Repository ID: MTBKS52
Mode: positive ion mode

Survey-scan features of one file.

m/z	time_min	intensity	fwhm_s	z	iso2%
158.967	0.11	4.5e1	37	-	-
113.968	0.52	4.5e1	5	-	-
223.994	0.70	3.7e2	3	-	-
129.042	0.70	3.6e2	4	-	-
243.027	0.70	2.0e2	4	-	-
225.992	0.70	1.5e2	4	-	-
151.043	0.70	1.2e2	4	1	16
642.881	0.70	9.5e1	3	-	-
183.969	0.70	8.1e1	4	-	-
299.906	0.70	6.5e1	3	-	-
131.044	0.70	6.4e1	3	-	-
189.106	0.70	5.2e1	4	-	-
112.973	0.70	4.9e1	3	-	-
110.005	0.71	7.6e2	4	-	-
182.968	0.71	2.8e2	4	-	-
111.014	0.71	2.6e2	4	-	-
112.011	0.71	2.5e2	4	-	-
640.894	0.71	2.0e2	3	-	-
639.893	0.71	1.6e2	3	-	-
382.936	0.71	1.4e2	3	-	-
170.072	0.71	1.4e2	4	-	-
128.025	0.71	1.4e2	4	-	-
384.936	0.71	1.2e2	3	-	-
224.999	0.71	1.2e2	3	-	-
114.991	0.71	1.0e2	4	-	-
413.890	0.71	1.0e2	3	-	-
383.935	0.71	9.6e1	3	-	-
671.851	0.71	8.6e1	3	-	-
270.953	0.71	6.7e1	3	-	-
202.977	0.71	6.6e1	4	-	-
669.850	0.71	6.4e1	3	-	-
524.912	0.71	6.1e1	3	-	-
412.930	0.71	5.7e1	3	-	-
526.903	0.71	4.8e1	3	-	-
100.029	0.71	4.6e1	4	-	-
200.978	0.72	1.8e2	4	-	-
140.967	0.72	1.6e2	3	-	-
638.885	0.72	1.5e2	4	-	-
254.950	0.72	1.0e2	4	-	-
184.966	0.72	1.0e2	4	-	-
130.047	0.72	8.4e1	3	-	-
296.949	0.72	5.6e1	4	-	-
123.048	0.72	5.2e1	4	-	-
213.922	0.73	1.1e2	4	-	-
147.058	0.73	4.7e1	4	-	-
320.873	0.75	4.7e2	2	-	-
528.765	0.77	2.1e2	3	-	-
862.604	0.77	1.1e2	3	-	-
190.919	0.77	1.1e2	3	-	-
1030.538	0.77	9.1e1	2	-	-
864.609	0.77	8.9e1	3	-	-
678.708	0.77	5.5e1	3	-	-
1452.349	0.77	5.4e1	4	-	-
542.737	0.78	1.1e3	4	1	55
526.766	0.78	4.2e2	3	-	-
274.880	0.78	2.9e2	3	-	-
442.803	0.78	2.9e2	3	-	-
794.624	0.78	1.4e2	3	-	-
546.735	0.78	1.3e2	4	-	-
610.728	0.78	1.3e2	3	-	-
1116.502	0.78	8.5e1	3	-	-
290.851	0.79	2.8e3	4	-	-
458.777	0.79	8.7e2	3	-	-
208.892	0.79	5.3e2	3	-	-
124.928	0.79	2.0e2	3	-	-
546.739	0.79	1.3e2	4	-	-
291.859	0.79	1.2e2	2	-	-
294.851	0.79	1.2e2	4	-	-
778.650	0.79	1.2e2	3	-	-
946.564	0.79	1.1e2	5	-	-
954.540	0.79	1.0e2	2	-	-
780.643	0.79	8.6e1	3	-	-
466.736	0.79	8.6e1	2	-	-
1038.510	0.79	7.6e1	3	1	-
1204.417	0.79	5.6e1	2	-	-
206.886	0.79	1.7e3	2	-	-
292.853	0.79	9.9e2	4	-	-
122.927	0.79	9.8e2	4	-	-
462.780	0.79	9.8e1	3	-	-
712.653	0.79	9.7e1	3	-	-
1050.500	0.79	7.3e1	3	-	-
892.522	0.80	7.9e1	3	-	-
212.854	0.81	5.4e2	2	-	-
214.854	0.81	1.5e2	2	-	-
185.039	0.82	3.5e2	2	-	-
448.764	0.82	7.0e1	4	-	-
147.081	0.83	2.7e2	4	-	-
184.079	0.83	1.7e2	2	-	-
134.049	0.83	8.3e1	3	-	-
104.107	0.84	4.7e2	4	1	-
258.118	0.84	2.0e2	3	-	-
186.024	0.85	7.2e1	3	-	-
148.062	0.85	6.1e2	3	-	-
130.052	0.85	3.9e2	4	1	-
104.073	0.85	1.5e2	2	-	-
102.059	0.85	1.2e2	3	-	-
219.030	0.87	1.5e2	5	-	-
118.089	0.87	1.3e2	4	-	-
215.026	0.87	7.1e1	4	-	-
219.033	0.88	1.4e2	5	-	-
455.124	0.90	4.4e2	4	-	-
381.087	0.90	1.7e2	3	-	-
293.069	0.91	5.2e2	3	-	-
263.024	0.93	3.5e2	10	1	-
543.140	0.94	8.4e2	3	1	-
382.090	0.94	6.4e2	5	-	-
325.120	0.94	5.9e2	5	-	-
383.089	0.94	4.9e2	5	-	-
365.112	0.94	3.2e2	5	1	-
558.088	0.94	5.0e1	4	-	-
127.043	0.95	3.2e2	3	1	-
276.126	0.95	2.3e2	4	-	-
145.054	0.95	2.1e2	4	-	-
490.188	0.95	1.3e2	4	-	-
783.226	0.95	1.3e2	3	-	-
523.196	0.95	1.2e2	2	-	-
123.061	0.95	1.2e2	2	-	-
441.110	0.95	9.0e1	3	-	-
712.708	0.95	4.7e1	3	-	-
1227.376	0.95	4.7e1	3	-	-
348.076	0.96	7.3e2	3	-	-
723.206	0.96	3.2e2	4	1	15
738.158	0.96	1.6e2	4	1	-
1065.314	0.96	1.2e2	4	-	-
576.107	0.96	9.1e1	3	-	-
541.144	0.96	7.6e1	3	-	-
514.139	0.96	5.1e1	3	-	-
396.043	0.96	9.1e1	6	-	-
836.138	0.96	5.4e1	6	-	-
859.134	0.98	5.8e1	4	-	-
837.142	0.98	5.2e1	7	1	-
276.000	0.98	4.8e1	8	-	-
104.111	1.00	1.1e2	11	-	-
460.212	1.01	5.1e1	4	-	-
118.089	1.02	8.3e1	5	-	-
495.022	1.02	5.0e1	5	-	-
381.084	1.23	1.3e2	5	-	-
118.089	1.29	9.6e1	4	-	-
146.097	1.30	6.0e1	3	-	-
381.085	1.38	4.7e1	4	-	-
150.063	1.43	1.3e2	5	-	-
133.036	1.43	8.0e1	5	-	-
461.983	1.47	1.2e2	2	-	-
169.017	1.48	3.2e2	3	-	-
242.996	1.48	1.9e2	3	-	-
462.987	1.48	1.3e2	3	-	-
449.982	1.48	1.1e2	3	-	-
143.039	1.48	1.0e2	3	-	-
125.026	1.48	1.0e2	3	-	-
113.027	1.48	9.9e1	3	-	-
141.020	1.48	8.1e1	3	1	-
187.028	1.48	4.8e1	2	-	-
337.098	1.49	2.0e2	2	-	-
322.092	1.49	1.1e2	5	-	-
129.023	1.50	1.8e2	3	1	-
393.992	1.51	1.9e2	4	-	-
437.981	1.51	1.7e2	2	-	-
438.990	1.51	1.6e2	2	-	-
139.007	1.51	1.4e2	3	-	-
229.159	1.51	5.2e1	4	-	-
157.018	1.51	5.1e1	4	-	-
123.047	1.69	1.9e2	9	-	-
165.058	1.71	1.8e2	6	-	-
141.964	1.78	1.0e2	21	-	-
322.093	1.82	1.8e2	5	2	-
643.181	1.82	5.1e1	5	-	-
330.070	1.83	6.3e1	4	-	-
113.036	1.84	6.6e1	2	-	-
205.040	1.85	5.1e1	4	-	-
229.163	1.87	4.9e1	3	-	-
182.084	1.88	4.6e2	3	1	-
613.165	1.88	3.5e2	3	1	16
165.058	1.88	3.0e2	2	-	-
136.080	1.88	1.7e2	4	-	-
308.091	1.88	1.1e2	4	-	-
130.053	1.88	5.3e1	5	-	-
307.084	1.89	4.2e2	5	2	-
484.127	1.89	1.2e2	4	-	-
147.048	1.89	7.3e1	4	-	-
183.093	1.89	7.3e1	4	-	-
484.117	1.89	1.4e2	4	-	-
101.027	1.89	1.2e2	3	-	-
408.006	1.89	8.6e1	2	-	-
205.036	1.94	4.6e1	3	-	-
132.105	1.96	3.3e2	3	-	-
348.080	1.96	1.9e2	2	-	-
269.114	1.98	2.1e2	4	-	-
268.104	1.99	1.1e3	3	-	-
136.065	1.99	2.0e2	3	1	-
133.111	2.05	6.2e1	2	-	-
132.102	2.05	4.5e2	3	-	-
152.058	2.05	4.7e1	4	-	-
229.159	2.17	8.2e1	3	-	-
141.964	2.18	1.0e2	83	-	-
158.966	2.30	5.0e1	25	-	-
158.969	2.48	4.9e1	5	-	-
247.970	2.52	4.5e1	4	-	-
120.081	2.55	5.5e2	2	-	-
131.054	2.55	5.2e1	4	-	-
167.097	2.56	9.8e1	4	-	-
220.124	2.71	3.1e2	2	-	-
308.099	2.71	6.4e1	5	-	-
404.161	2.72	8.5e1	4	1	-
219.140	2.74	8.8e1	3	-	-
158.970	2.76	5.0e1	4	-	-
404.153	2.78	7.6e1	5	-	-
158.966	2.81	5.5e1	29	-	-
141.967	2.82	8.6e1	5	-	-
259.050	2.85	5.1e1	2	-	-
219.056	2.86	1.2e2	3	-	-
474.179	2.93	3.3e2	3	-	-
158.969	3.09	5.7e1	11	-	-
448.200	3.15	3.3e2	4	1	-
188.074	3.20	3.8e2	2	-	-
205.102	3.20	1.7e2	4	-	-
307.181	3.23	5.3e1	4	-	-
231.178	3.36	8.7e1	4	-	-
141.963	3.42	9.6e1	41	1	-
113.968	3.53	7.3e1	152	-	-
581.153	3.60	3.5e3	3	1	8
613.139	3.60	7.6e1	3	-	-
563.146	3.60	6.0e1	3	-	-
579.139	3.60	5.2e1	2	-	-
408.186	3.76	1.0e2	2	-	-
634.074	3.79	7.8e1	5	-	-
607.610	3.79	7.7e1	3	2	-
680.078	3.79	7.1e1	5	-	-
582.160	3.80	2.9e3	4	1	6
1161.300	3.80	2.5e2	3	1	18
580.152	3.80	2.2e2	4	-	-
613.151	3.80	1.8e2	4	1	8
1741.438	3.80	1.7e2	3	1	-
1214.218	3.80	1.2e2	3	1	43
564.144	3.80	5.3e1	2	-	-
579.142	3.81	1.5e2	3	-	-
406.174	3.84	7.0e1	13	-	-
408.187	3.85	1.5e2	3	1	6
563.146	3.86	9.2e1	3	-	-
1162.296	3.86	5.9e1	3	-	-
565.157	3.88	3.1e3	3	1	7
547.148	3.89	6.5e1	3	-	-
233.089	3.89	6.2e1	3	-	-
664.086	3.92	1.4e2	5	-	-
666.086	3.92	4.7e1	5	-	-
612.169	3.92	1.9e3	3	1	-
449.114	3.92	1.5e2	3	-	-
1275.228	3.92	5.7e1	3	-	-
610.161	3.93	1.4e2	3	-	-
643.155	3.93	1.0e2	3	-	-
595.174	4.00	1.2e2	4	-	-
158.966	4.01	6.2e1	16	-	-
1182.221	4.05	1.1e2	2	-	-
618.074	4.05	1.0e2	3	-	-
587.143	4.05	7.4e1	4	-	-
619.076	4.05	6.8e1	3	-	-
1185.245	4.05	4.6e1	3	-	-
566.163	4.06	3.1e3	4	1	5
547.150	4.06	2.8e2	3	1	10
1129.313	4.06	2.3e2	3	-	-
1693.465	4.06	1.5e2	3	1	-
245.191	4.06	7.2e1	4	-	-
956.137	4.08	1.1e2	3	1	-
339.067	4.08	1.8e3	2	-	-
340.081	4.08	4.2e2	4	-	-
434.030	4.08	6.7e1	3	-	-
731.053	4.08	5.8e1	3	-	-
611.172	4.10	1.2e2	3	-	-
437.994	4.10	6.5e1	3	-	-
449.110	4.12	1.5e3	3	1	-
547.154	4.15	1.4e2	4	-	-
618.070	4.15	5.8e1	4	-	-
565.155	4.16	4.0e3	4	1	-
236.189	4.26	2.7e2	3	-	-
596.176	4.28	1.9e3	3	1	-
649.091	4.28	1.3e2	3	-	-
595.161	4.29	5.4e3	3	-	-
648.084	4.29	1.7e2	3	-	-
433.121	4.29	1.6e2	4	1	-
1242.252	4.29	7.7e1	2	-	-
480.231	4.34	2.5e2	3	1	-
565.166	4.38	1.3e2	5	1	-
179.074	4.38	7.5e1	4	-	-
757.203	4.39	2.4e3	3	1	11
625.174	4.41	5.9e3	3	-	-
787.215	4.41	4.3e3	3	1	10
626.187	4.41	1.8e3	3	1	5
840.125	4.41	5.5e1	3	-	-
482.244	4.42	2.1e2	4	1	-
678.095	4.42	1.3e2	4	-	-
841.134	4.42	6.6e1	3	1	-
819.208	4.42	5.9e1	4	1	-
535.153	4.45	2.8e2	3	-	-
536.169	4.46	8.5e1	3	-	-
481.244	4.46	6.5e1	4	-	-
480.228	4.47	1.9e2	3	-	-
483.256	4.51	4.8e1	3	-	-
683.151	4.52	3.0e2	3	1	-
595.175	4.52	1.2e2	3	1	-
433.118	4.55	1.8e2	3	-	-
158.967	4.61	6.6e1	38	-	-
339.078	4.63	2.3e2	3	-	-
503.198	4.65	3.3e2	3	-	-
341.148	4.65	9.6e1	2	-	-
520.198	4.65	8.8e1	3	-	-
538.240	4.65	7.6e1	3	-	-
358.150	4.65	7.0e1	3	-	-
757.203	4.66	1.7e2	3	1	14
593.156	4.66	1.1e2	3	1	-
147.048	4.68	1.4e2	3	-	-
787.212	4.68	9.9e1	3	-	-
463.130	4.71	2.1e2	3	1	-
449.116	4.73	1.9e2	3	-	-
321.068	4.77	8.9e1	3	-	-
113.970	4.81	5.8e1	4	-	-
147.051	4.84	7.3e1	3	-	-
801.227	4.85	6.3e3	3	1	10
741.209	4.85	1.5e3	4	1	11
177.060	4.85	5.8e1	6	-	-
331.089	4.86	4.0e2	4	1	-
493.140	4.86	3.8e2	3	1	6
771.218	4.87	6.2e3	4	1	10
494.152	4.87	9.5e1	5	-	-
825.133	4.88	9.3e1	4	-	-
824.136	4.88	8.0e1	4	-	-
793.207	4.88	5.0e1	3	-	-
655.193	4.90	2.1e2	3	1	-
347.082	4.90	5.7e1	4	-	-
385.136	4.91	5.3e1	4	-	-
515.163	4.94	1.1e2	4	-	-
182.197	4.98	7.4e1	5	-	-
595.174	5.00	4.6e1	17	-	-
639.196	5.03	7.0e2	3	1	11
111.023	5.05	4.7e1	30	-	-
577.162	5.09	3.5e2	3	1	-
625.183	5.12	2.5e2	4	1	-
741.206	5.12	1.7e2	4	-	-
158.967	5.12	7.1e1	35	-	-
801.236	5.14	1.2e2	3	1	-
771.223	5.16	2.2e2	5	1	17
141.964	5.18	1.2e2	80	-	-
353.094	5.23	1.8e2	3	-	-
130.971	5.24	4.7e1	32	-	-
128.956	5.24	4.6e1	52	-	-
859.198	5.25	1.4e2	3	-	-
985.269	5.29	6.9e2	3	1	-
1039.178	5.29	8.1e1	2	-	-
588.086	5.29	7.5e1	4	-	-
493.131	5.29	3.5e3	4	1	-
492.132	5.29	8.3e1	4	-	-
592.059	5.29	7.2e1	3	1	-
463.132	5.32	2.1e2	4	1	-
214.186	5.32	1.1e2	4	-	-
141.964	5.45	1.1e2	12	-	-
832.234	5.50	7.4e1	3	-	-
493.141	5.51	3.2e2	4	1	-
745.206	5.51	6.4e1	4	1	-
719.229	5.52	3.0e2	4	1	-
515.162	5.52	9.6e1	4	-	-
754.267	5.52	5.4e1	4	-	-
689.215	5.53	3.6e2	4	1	13
659.203	5.62	5.5e1	2	-	-
802.230	5.66	8.5e1	5	-	-
801.237	5.67	1.5e2	4	-	-
689.215	5.71	3.9e2	4	1	12
411.046	5.76	2.9e2	4	-	-
579.148	5.79	5.6e1	6	-	-
579.138	5.80	5.6e1	6	-	-
557.177	5.83	8.2e1	4	-	-
111.022	5.83	5.5e1	43	-	-
699.201	6.04	5.5e1	3	-	-
113.968	6.07	7.6e1	87	-	-
689.218	6.11	7.3e1	7	1	-
128.957	6.13	4.9e1	22	-	-
113.970	6.21	6.8e1	5	-	-
128.955	6.37	5.4e1	7	-	-
761.235	6.38	5.9e2	4	1	14
557.171	6.38	2.3e2	5	-	-
796.271	6.38	1.0e2	5	-	-
113.966	6.46	6.2e1	4	-	-
113.969	6.52	7.8e1	22	-	-
155.004	6.60	4.6e1	8	-	-
128.957	6.64	5.9e1	44	-	-
130.971	6.77	4.9e1	34	-	-
158.967	6.90	8.3e1	98	-	-
141.964	6.96	1.4e2	248	-	-
155.003	6.98	4.7e1	6	-	-
331.089	7.04	3.1e2	7	1	-
527.165	7.08	1.4e2	7	1	8
710.381	7.12	1.3e2	4	1	23
195.145	7.12	9.1e1	6	-	-
364.143	7.13	1.3e2	7	-	-
351.224	7.13	1.0e2	5	-	-
266.068	7.13	5.2e1	4	-	-
275.208	7.14	2.9e2	5	1	-
128.954	7.26	4.5e1	5	-	-
527.167	7.26	1.0e2	6	1	-
128.958	7.46	5.2e1	15	-	-
158.968	7.51	8.1e1	21	-	-
295.236	7.54	1.4e2	7	1	-
195.146	7.54	9.4e1	6	-	-
